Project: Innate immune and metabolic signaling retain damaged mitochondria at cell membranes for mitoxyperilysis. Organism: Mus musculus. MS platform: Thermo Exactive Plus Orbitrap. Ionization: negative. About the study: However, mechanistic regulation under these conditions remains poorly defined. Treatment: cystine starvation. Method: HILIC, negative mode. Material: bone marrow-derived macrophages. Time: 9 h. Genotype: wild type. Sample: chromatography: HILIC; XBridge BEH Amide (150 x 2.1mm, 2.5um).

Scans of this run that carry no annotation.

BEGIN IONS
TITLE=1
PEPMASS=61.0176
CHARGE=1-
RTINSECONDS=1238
61.018 100
END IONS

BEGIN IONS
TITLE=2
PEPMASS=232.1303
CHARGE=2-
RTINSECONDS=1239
59.013 54
74.024 12
91.632 3
145.098 16
158.130 46
170.130 29
184.109 12
187.989 4
202.120 100
232.130 14
END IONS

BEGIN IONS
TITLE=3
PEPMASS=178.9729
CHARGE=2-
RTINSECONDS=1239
78.959 23
96.970 100
END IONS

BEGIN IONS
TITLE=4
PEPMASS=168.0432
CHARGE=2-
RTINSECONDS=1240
78.959 100
168.043 5
END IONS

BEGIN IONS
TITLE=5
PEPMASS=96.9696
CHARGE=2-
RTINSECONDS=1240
78.959 100
96.970 23
END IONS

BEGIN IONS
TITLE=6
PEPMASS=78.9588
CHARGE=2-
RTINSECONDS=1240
62.964 1
78.959 100
END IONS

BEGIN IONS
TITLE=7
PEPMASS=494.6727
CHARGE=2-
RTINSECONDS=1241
71.013 8
89.024 12
101.024 19
119.035 13
127.051 15
145.062 100
161.046 8
179.056 13
221.067 28
325.116 14
END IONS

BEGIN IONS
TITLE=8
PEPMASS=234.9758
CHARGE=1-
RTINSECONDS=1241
59.013 100
131.973 10
175.963 7
END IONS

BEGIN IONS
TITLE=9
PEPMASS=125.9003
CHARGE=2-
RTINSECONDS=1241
125.900 100
END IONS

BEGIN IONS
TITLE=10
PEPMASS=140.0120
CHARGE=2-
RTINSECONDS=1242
59.013 2
78.959 100
140.012 9
END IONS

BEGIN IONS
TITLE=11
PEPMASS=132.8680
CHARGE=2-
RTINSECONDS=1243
71.013 8
72.993 2
89.024 2
96.970 1
115.004 18
132.868 100
END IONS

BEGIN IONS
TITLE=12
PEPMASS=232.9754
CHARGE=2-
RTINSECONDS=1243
59.013 100
74.024 1
144.996 1
159.133 3
171.133 2
185.113 1
188.986 6
203.124 7
END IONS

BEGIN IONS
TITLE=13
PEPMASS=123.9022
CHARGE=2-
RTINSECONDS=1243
79.957 1
91.633 1
123.902 100
END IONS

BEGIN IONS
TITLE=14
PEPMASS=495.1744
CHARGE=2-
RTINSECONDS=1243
71.013 9
89.024 13
101.024 20
119.035 15
127.051 14
145.062 100
146.065 7
179.056 12
221.067 29
325.116 14
END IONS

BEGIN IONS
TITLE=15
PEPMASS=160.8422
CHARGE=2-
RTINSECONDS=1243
59.013 1
74.024 1
78.959 4
91.633 1
99.045 1
116.918 1
116.949 1
131.046 2
155.800 1
160.842 100
END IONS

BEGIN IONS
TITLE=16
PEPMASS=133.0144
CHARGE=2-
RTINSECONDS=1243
71.013 41
72.993 9
89.024 7
96.970 5
115.004 100
133.014 51
END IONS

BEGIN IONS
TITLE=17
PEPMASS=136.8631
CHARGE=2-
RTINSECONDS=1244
59.013 2
78.959 3
92.977 3
93.035 2
94.981 1
136.863 100
END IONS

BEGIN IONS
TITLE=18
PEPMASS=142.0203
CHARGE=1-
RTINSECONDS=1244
59.013 100
60.017 95
78.959 2
80.963 12
END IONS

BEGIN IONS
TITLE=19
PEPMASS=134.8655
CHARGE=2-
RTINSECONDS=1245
75.008 1
134.865 100
END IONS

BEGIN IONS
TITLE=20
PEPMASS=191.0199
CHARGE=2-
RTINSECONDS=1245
57.034 5
85.029 31
87.009 50
111.009 100
129.019 7
131.046 3
150.056 1
161.057 2
173.009 3
191.020 10
END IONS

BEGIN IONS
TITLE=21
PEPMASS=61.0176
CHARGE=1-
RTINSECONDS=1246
61.018 100
END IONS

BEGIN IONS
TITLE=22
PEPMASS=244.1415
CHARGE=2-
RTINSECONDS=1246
78.959 6
87.056 9
131.083 8
158.130 58
173.104 8
183.125 6
184.109 4
202.120 100
227.115 8
244.142 33
END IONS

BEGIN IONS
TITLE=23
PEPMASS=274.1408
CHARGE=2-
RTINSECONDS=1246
127.051 33
128.035 64
144.115 10
145.098 100
212.141 21
212.160 26
213.125 24
216.135 39
256.131 59
274.141 71
END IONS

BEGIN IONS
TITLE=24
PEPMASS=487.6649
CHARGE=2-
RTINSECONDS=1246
89.024 21
101.024 40
113.036 100
119.035 23
131.046 49
153.067 49
179.056 28
197.057 22
221.067 56
311.100 27
END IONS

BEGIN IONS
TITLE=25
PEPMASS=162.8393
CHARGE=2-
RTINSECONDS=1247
60.367 1
71.716 1
77.725 1
104.841 1
110.403 1
119.050 2
147.893 1
162.839 100
END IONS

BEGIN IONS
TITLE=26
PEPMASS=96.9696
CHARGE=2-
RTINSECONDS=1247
78.959 100
96.970 23
END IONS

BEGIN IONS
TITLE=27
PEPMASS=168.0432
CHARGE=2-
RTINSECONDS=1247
78.959 100
168.043 5
END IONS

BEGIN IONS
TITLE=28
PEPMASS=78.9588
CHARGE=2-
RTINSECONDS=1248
78.959 100
END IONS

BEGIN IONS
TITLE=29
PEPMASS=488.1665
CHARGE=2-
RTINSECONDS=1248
71.013 18
89.024 21
101.024 37
113.036 100
119.035 25
131.046 43
153.067 49
179.056 25
197.057 21
221.067 49
END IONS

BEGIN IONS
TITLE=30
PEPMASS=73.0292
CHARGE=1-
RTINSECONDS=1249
66.898 1
73.029 100
END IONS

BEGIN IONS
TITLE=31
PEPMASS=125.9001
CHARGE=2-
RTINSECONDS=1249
125.900 100
END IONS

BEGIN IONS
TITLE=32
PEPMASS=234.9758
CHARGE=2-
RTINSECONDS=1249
59.013 100
92.928 1
131.973 8
175.963 6
END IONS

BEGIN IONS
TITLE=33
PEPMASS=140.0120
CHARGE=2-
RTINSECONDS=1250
59.013 1
78.959 100
140.012 8
END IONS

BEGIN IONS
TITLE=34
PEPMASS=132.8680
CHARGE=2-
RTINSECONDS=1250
71.013 11
72.993 3
89.024 1
96.970 1
115.004 25
132.868 100
END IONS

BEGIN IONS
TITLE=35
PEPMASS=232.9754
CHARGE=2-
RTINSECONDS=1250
59.013 100
74.024 1
104.035 1
144.996 2
159.133 2
171.134 2
185.057 1
188.986 6
203.124 5
END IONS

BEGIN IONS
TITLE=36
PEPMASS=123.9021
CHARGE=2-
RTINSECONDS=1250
74.116 1
123.902 100
END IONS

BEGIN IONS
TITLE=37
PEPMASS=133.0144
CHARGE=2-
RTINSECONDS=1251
71.013 47
72.993 8
89.024 8
96.970 3
115.004 100
133.014 45
END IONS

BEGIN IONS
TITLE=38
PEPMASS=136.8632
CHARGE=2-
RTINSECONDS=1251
59.013 2
78.959 4
92.977 2
93.035 2
94.981 1
136.863 100
END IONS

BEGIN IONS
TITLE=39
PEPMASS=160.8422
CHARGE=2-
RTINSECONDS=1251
57.034 1
59.013 3
74.024 1
78.959 6
87.056 1
99.045 1
131.046 4
145.891 1
160.842 100
173.448 1
END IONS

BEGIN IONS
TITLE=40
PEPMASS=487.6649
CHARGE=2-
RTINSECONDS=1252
89.024 25
101.024 35
113.036 100
119.035 23
131.046 39
153.067 49
179.056 22
197.057 23
221.067 52
311.100 22
END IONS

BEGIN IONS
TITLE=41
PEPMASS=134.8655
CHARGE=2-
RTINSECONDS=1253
75.008 1
134.866 100
END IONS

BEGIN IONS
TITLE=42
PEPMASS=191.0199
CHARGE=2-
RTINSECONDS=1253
57.034 5
85.029 31
87.009 50
111.009 100
129.019 8
131.046 4
154.999 2
161.057 2
173.009 2
191.020 10
END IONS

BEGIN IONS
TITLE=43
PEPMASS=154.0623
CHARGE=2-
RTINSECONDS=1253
72.009 4
78.959 12
81.046 5
93.046 25
96.970 4
108.057 5
110.072 10
136.052 7
137.036 28
154.062 100
END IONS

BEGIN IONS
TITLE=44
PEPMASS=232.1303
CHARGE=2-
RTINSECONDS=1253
59.013 59
74.024 16
78.959 2
145.098 16
158.130 43
170.130 24
184.109 10
187.989 3
202.120 100
232.131 14
END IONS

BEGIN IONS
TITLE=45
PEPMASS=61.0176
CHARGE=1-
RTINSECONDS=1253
60.993 1
61.018 100
END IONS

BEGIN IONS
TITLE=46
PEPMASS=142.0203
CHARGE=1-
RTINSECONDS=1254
59.013 95
60.017 100
78.959 2
80.963 11
END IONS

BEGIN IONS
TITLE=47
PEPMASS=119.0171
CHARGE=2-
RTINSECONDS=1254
59.013 3
60.975 3
76.970 40
78.959 1
85.127 1
94.981 12
101.006 4
117.001 2
119.017 100
137.028 1
END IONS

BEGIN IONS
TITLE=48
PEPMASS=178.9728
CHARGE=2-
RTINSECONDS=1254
78.959 25
96.970 100
135.045 2
END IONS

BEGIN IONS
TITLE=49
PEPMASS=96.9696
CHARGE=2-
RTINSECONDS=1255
78.959 100
96.970 23
END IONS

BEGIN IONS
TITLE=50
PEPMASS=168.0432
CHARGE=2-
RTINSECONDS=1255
78.959 100
168.043 5
END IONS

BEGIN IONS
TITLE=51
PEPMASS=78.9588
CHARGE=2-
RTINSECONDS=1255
62.964 1
78.959 100
END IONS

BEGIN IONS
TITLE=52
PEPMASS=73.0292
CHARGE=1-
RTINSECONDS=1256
62.081 1
67.391 1
73.029 100
END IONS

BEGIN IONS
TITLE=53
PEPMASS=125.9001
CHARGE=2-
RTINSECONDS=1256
125.900 100
END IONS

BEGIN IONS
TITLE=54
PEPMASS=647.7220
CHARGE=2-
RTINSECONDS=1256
101.024 39
119.035 24
127.051 100
179.046 85
179.056 33
221.067 23
307.105 34
325.116 36
383.120 54
545.172 64
END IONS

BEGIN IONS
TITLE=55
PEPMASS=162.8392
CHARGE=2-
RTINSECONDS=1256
59.482 1
64.700 1
70.519 1
74.112 1
84.198 1
107.487 1
107.566 1
119.050 3
136.841 1
162.839 100
END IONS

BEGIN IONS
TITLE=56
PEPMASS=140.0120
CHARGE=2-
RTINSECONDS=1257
59.013 2
78.959 100
140.012 8
END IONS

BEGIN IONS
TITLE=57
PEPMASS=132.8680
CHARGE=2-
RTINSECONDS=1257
71.013 9
72.993 2
89.024 2
96.970 1
115.004 24
132.868 100
END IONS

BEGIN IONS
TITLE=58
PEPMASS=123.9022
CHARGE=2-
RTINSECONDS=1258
74.115 1
123.902 100
END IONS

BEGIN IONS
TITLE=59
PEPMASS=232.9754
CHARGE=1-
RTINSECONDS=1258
59.013 100
144.996 1
188.986 7
203.123 2
END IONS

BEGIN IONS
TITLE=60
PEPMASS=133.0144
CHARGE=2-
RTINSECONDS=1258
71.013 35
72.993 9
89.024 7
96.970 2
115.004 100
133.014 44
END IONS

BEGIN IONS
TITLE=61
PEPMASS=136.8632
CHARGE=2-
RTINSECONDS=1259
59.013 2
78.959 5
92.977 2
93.035 2
94.981 1
136.863 100
END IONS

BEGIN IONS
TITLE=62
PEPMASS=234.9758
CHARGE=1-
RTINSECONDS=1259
59.013 100
131.973 9
175.962 7
END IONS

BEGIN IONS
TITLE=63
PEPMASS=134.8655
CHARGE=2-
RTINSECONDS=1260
75.008 1
134.866 100
END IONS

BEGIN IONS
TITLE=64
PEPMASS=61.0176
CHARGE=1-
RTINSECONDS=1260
60.993 1
61.018 100
END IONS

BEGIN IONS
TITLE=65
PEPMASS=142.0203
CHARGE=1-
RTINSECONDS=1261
59.013 100
60.017 86
78.959 2
80.963 12
104.904 1
END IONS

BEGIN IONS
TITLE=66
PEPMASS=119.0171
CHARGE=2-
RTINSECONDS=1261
59.013 1
60.975 3
76.970 37
84.457 1
94.981 11
101.006 5
117.001 3
119.017 100
130.332 1
137.028 2
END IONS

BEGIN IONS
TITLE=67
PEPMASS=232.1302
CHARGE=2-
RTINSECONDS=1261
59.013 100
74.024 10
78.959 5
145.098 24
158.130 38
170.130 20
184.109 9
187.989 7
202.120 80
232.130 10
END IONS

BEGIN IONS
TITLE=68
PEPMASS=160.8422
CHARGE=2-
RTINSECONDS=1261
59.013 1
76.010 1
78.959 3
80.965 1
98.734 1
116.918 1
131.046 4
145.891 1
149.942 1
160.842 100
END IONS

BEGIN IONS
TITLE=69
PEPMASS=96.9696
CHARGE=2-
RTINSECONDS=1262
78.959 100
96.970 24
END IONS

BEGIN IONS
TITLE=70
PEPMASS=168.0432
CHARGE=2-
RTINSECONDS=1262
78.959 100
168.043 5
END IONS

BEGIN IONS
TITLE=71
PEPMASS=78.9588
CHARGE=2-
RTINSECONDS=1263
78.959 100
END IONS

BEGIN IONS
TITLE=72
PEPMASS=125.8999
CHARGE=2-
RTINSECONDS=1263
125.900 100
END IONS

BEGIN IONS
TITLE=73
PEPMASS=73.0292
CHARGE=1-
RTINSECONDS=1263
57.043 1
60.078 1
61.055 1
67.619 1
73.029 100
END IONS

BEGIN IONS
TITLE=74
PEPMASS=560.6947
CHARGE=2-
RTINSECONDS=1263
89.024 38
101.024 53
113.036 100
119.035 36
131.046 53
153.067 58
179.047 47
179.056 64
221.067 97
295.142 41
END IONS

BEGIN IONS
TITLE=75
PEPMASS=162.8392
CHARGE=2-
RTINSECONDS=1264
73.013 1
74.223 1
76.371 1
79.198 1
108.514 1
119.050 4
133.403 1
155.802 1
162.839 100
166.750 1
END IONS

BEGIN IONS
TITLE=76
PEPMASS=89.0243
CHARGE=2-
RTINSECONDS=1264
59.013 10
61.553 2
64.374 2
74.503 2
76.388 2
89.024 100
92.590 2
100.956 2
101.042 2
104.831 2
END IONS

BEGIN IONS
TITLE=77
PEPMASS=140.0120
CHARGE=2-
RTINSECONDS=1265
59.013 2
78.959 100
140.012 8
END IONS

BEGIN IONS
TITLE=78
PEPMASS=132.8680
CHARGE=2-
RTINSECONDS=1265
71.013 8
72.993 2
89.024 2
96.970 1
115.004 19
132.868 100
END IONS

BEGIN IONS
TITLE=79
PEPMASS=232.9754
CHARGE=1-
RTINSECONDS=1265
59.013 100
144.996 1
188.986 7
214.914 1
END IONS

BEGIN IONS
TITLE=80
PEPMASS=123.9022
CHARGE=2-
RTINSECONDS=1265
123.902 100
124.007 1
END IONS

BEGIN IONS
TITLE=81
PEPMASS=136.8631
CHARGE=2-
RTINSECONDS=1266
59.013 2
78.959 3
92.977 2
93.034 1
94.980 1
136.863 100
END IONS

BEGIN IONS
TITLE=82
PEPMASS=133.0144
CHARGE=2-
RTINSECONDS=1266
71.013 41
72.993 10
89.024 8
91.632 4
115.004 100
133.014 47
END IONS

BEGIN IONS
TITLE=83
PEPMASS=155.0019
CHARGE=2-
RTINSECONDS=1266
59.013 3
73.029 7
78.959 34
94.049 9
96.970 100
111.076 8
111.082 4
136.918 18
137.055 3
138.039 3
END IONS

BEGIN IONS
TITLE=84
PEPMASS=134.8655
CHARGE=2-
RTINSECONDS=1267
75.008 1
134.865 100
END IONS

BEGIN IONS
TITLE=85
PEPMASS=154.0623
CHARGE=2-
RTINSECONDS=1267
72.009 6
78.959 9
80.038 3
81.046 4
93.046 28
108.057 7
110.072 13
136.052 8
137.036 29
154.062 100
END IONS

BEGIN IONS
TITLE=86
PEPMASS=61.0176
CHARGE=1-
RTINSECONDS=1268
60.993 1
61.018 100
END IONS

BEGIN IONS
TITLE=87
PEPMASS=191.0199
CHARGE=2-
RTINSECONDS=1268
57.034 5
85.029 32
87.009 47
111.009 100
129.019 7
131.046 6
131.973 1
161.057 3
191.020 10
END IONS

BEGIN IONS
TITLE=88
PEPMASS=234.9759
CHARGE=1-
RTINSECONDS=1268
59.013 100
131.973 8
175.963 6
END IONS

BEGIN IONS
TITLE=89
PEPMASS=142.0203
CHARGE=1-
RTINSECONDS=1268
59.013 90
60.017 100
78.959 3
80.963 5
142.021 1
END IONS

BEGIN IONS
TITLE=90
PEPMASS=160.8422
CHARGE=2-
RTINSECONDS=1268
59.013 1
74.024 1
78.959 3
79.957 1
85.029 1
91.633 1
104.674 1
131.046 4
133.017 1
160.842 100
END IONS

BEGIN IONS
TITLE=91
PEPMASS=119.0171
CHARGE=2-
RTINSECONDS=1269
59.013 1
60.975 1
73.029 1
76.970 38
94.981 13
101.006 3
104.366 1
117.001 1
119.017 100
137.028 1
END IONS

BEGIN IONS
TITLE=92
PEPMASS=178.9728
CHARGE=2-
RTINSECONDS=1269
59.013 1
78.959 26
96.970 100
135.045 1
END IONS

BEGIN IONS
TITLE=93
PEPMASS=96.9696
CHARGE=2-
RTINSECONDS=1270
78.959 100
96.970 22
END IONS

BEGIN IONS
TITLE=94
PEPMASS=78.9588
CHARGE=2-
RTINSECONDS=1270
78.959 100
END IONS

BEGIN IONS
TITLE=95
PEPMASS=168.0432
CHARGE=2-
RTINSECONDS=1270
78.959 100
168.043 5
END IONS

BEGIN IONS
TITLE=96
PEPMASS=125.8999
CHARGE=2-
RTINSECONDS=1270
125.900 100
END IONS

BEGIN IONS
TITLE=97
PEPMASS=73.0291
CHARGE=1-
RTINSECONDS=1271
53.282 1
69.026 1
73.029 100
END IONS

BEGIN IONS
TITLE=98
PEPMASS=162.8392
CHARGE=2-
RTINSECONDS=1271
55.866 1
91.633 1
107.080 1
119.050 2
140.204 1
162.839 100
170.811 1
END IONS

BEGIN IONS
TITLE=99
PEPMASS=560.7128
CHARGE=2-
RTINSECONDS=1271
89.024 41
101.024 61
115.088 30
119.035 28
179.046 100
221.067 34
262.094 27
295.142 98
313.152 41
383.119 32
END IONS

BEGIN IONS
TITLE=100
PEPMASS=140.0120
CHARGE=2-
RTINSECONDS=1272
59.013 1
78.959 100
140.012 9
END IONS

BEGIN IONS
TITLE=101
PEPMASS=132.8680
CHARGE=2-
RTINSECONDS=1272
71.013 9
72.993 2
89.024 2
115.004 19
132.868 100
END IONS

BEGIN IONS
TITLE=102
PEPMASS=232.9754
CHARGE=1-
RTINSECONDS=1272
59.013 100
144.996 1
188.986 6
214.914 1
END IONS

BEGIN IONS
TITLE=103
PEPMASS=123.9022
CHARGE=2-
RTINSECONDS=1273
91.633 1
123.902 100
END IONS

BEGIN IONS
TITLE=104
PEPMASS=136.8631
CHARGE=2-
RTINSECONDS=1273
59.013 2
78.959 3
92.977 2
93.035 2
94.980 2
136.863 100
END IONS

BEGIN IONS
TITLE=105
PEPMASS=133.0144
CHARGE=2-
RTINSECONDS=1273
71.013 40
72.993 9
89.024 8
115.004 100
133.014 50
END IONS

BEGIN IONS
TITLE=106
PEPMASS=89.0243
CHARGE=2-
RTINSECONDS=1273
51.525 2
53.020 2
59.013 3
62.365 2
79.571 3
81.468 2
81.542 2
82.248 3
89.024 100
90.975 2
END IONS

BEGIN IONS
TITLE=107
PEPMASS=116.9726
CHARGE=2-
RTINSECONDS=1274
59.013 20
71.050 3
72.060 2
73.029 100
80.352 2
91.634 2
99.009 4
99.926 17
108.917 2
128.217 2
END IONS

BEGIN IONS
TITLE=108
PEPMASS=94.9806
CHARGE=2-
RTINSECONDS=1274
76.970 100
94.981 53
END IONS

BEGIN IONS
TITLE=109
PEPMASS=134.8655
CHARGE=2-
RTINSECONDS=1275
75.008 1
134.866 100
END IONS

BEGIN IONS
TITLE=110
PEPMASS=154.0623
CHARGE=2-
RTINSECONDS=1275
72.009 6
78.959 8
81.046 5
93.046 32
96.970 3
108.057 5
110.072 12
136.052 10
137.036 30
154.062 100
END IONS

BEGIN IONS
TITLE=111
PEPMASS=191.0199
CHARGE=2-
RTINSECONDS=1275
57.034 4
85.029 34
87.009 46
111.009 100
129.019 7
131.046 4
161.057 2
173.009 2
191.020 11
END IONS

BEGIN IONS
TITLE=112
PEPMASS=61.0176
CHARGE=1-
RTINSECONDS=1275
60.993 1
61.018 100
END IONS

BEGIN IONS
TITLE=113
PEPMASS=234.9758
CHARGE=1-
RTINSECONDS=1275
59.013 100
92.928 2
131.973 8
175.963 7
END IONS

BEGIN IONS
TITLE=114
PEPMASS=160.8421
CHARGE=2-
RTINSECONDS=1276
59.013 1
74.387 1
78.959 3
79.957 1
91.632 1
95.417 1
99.045 1
131.046 3
138.265 1
160.842 100
END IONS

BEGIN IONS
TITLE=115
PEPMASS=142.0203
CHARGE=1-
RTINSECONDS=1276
59.013 96
60.017 100
74.983 1
78.959 2
80.963 10
107.059 1
128.120 1
END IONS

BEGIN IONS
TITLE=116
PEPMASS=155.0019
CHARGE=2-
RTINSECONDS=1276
65.569 2
73.029 4
78.278 3
78.959 40
93.046 4
94.049 13
96.970 100
111.076 3
136.918 17
138.039 16
END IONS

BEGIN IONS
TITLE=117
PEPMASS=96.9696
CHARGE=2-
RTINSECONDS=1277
78.959 100
96.970 24
END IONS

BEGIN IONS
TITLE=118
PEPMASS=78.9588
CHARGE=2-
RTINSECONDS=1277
78.959 100
END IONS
